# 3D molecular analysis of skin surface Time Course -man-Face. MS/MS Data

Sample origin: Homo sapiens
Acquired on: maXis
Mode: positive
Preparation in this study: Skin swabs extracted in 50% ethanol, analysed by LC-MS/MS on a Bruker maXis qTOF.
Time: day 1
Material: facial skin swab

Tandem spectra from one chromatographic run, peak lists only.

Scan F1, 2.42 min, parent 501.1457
strong (>30%): 499.1969 428.9654 226.9108 498.9555 226.9588 311.2410 380.4447 428.7099 323.6515 368.8077 207.2084 201.0749 425.2102 283.1251 421.4470 297.1350 283.1519 454.9582 222.0029
medium (5-30%): 438.8571 188.9611 251.0933

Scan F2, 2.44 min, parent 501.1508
strong (>30%): 131.8843 307.9454 463.5435 404.0847 327.8467 188.9856 466.9907 409.0690 209.0516 301.9157 499.1610 358.0550 405.9914 474.1185 490.9717 120.1577 468.1742 223.0953 286.0458 443.1575 186.0884 402.9054

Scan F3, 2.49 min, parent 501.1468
strong (>30%): 499.1776 481.2396 389.1116 404.0891 238.1422 287.9849 137.0632 414.1570 226.1111 427.2853 356.0771 441.3038 415.9736 414.9310 421.9783 482.2050 471.1767 457.1344 445.2972
medium (5-30%): 366.3313 415.0810 441.2411

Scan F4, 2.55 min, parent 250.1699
strong (>30%): 100.9706 232.0810 233.1191 234.9490 179.0988 219.9639 128.9793

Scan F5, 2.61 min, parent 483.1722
strong (>30%): 232.0728 425.1978 483.1658 181.0488 416.9848 387.1392 283.1485 365.0486 285.9686 409.3994 384.1727 169.0665 483.1743
medium (5-30%): 118.0466 409.1216

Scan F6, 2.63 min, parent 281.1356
strong (>30%): 265.1453 243.0661 221.0875 221.0283 225.0200 247.1395 279.1963 278.7816 250.0852 109.0644 146.9566 123.1145 157.9368 207.1024 251.0878 263.1237 258.0827 223.0955 148.0758 223.1877 239.0367 138.1559

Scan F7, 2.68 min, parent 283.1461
strong (>30%): 281.1350 197.0480 110.0288 228.0843 99.0580 139.0837 225.0377 92.0037 220.1443 243.0782 265.1353 195.9377 281.1724 240.1239 205.1192 243.2210
medium (5-30%): 225.1093 259.0201 154.0069 247.1288 266.8231 135.1105

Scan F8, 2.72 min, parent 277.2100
strong (>30%): 143.0811 237.1080 188.0210 275.0851 122.0742 252.0022 258.1048 239.0672 275.1313 188.9609

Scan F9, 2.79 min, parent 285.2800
strong (>30%): 283.1518 265.0836 265.0577 253.1220 216.9492 238.8982 247.1353 265.2586 267.1680 234.0930 265.1387 207.0934 283.1049
medium (5-30%): 280.7923 246.2132 285.2824 225.1449 231.1485 183.9282 177.0700
weak (<5%): 137.1051

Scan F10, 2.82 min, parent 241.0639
strong (>30%): 181.0471 159.0664
medium (5-30%): 182.0500 159.9691 209.7947 121.0758 114.0651 154.1701 231.9723 221.0844 115.9819 165.8009 161.1292 223.1637 139.0978 224.9005 229.0774 183.0978 199.0760 203.0722 239.0827 239.1304

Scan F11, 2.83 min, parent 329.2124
strong (>30%): 290.0588 290.0927 275.0754 311.1144 280.0723 153.0748 285.1983 298.0103 309.1726 98.9748 285.2890 102.0918 224.0834 247.0758 327.0908 327.2164 277.1224 289.1646 259.1163 289.2018 329.2169 194.8833

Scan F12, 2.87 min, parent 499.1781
strong (>30%): 478.7102 207.9911 274.0464 323.1465 283.1483 137.0957 193.0926 241.0686 227.1263 243.0721 343.0867 465.2161 431.3344 441.2156 365.1434 181.0513 294.1302 271.0957 361.8612 478.8191 300.0374 289.2051
